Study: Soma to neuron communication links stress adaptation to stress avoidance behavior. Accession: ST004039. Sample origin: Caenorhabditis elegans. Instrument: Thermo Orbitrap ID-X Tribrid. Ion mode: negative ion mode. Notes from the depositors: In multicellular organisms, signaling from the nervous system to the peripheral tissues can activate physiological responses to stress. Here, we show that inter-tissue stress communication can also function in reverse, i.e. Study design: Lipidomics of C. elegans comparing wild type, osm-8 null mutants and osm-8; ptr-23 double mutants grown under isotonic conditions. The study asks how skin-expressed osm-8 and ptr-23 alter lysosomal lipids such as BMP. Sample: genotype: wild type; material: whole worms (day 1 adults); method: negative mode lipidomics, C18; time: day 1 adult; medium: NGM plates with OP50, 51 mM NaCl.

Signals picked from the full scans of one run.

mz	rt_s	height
690.4946	922	1.0e5
471.2959	922	5.2e4
523.5091	924	4.2e5
887.6815	924	2.6e5
928.6246	924	1.0e5
818.6466	924	8.1e4
429.1761	924	6.4e4
360.1740	924	5.6e4
624.5567	926	4.8e5
489.2697	926	1.5e5
772.5845	926	1.4e5
431.2645	926	6.9e4
443.3009	926	6.1e4
289.9980	926	5.3e4
376.1690	926	5.1e4
738.5430	927	2.3e5
463.2180	927	1.1e5
309.1705	927	9.6e4
419.2645	927	8.0e4
463.2543	927	7.8e4
591.3018	927	7.4e4
432.2315	927	6.5e4
499.2907	927	5.8e4
340.2933	927	5.3e4
409.3318	927	5.3e4
448.2267	927	5.0e4
1484.1050	929	2.3e5
701.5504	929	1.6e5
789.5394	929	1.0e5
505.2286	929	7.4e4
389.2904	929	7.4e4
591.3380	929	6.9e4
325.2745	929	6.4e4
427.3424	929	6.1e4
573.2910	929	5.5e4
890.5491	929	5.2e4
499.3271	929	5.0e4
405.2489	929	4.9e4
443.1918	929	4.9e4
415.3061	929	4.8e4
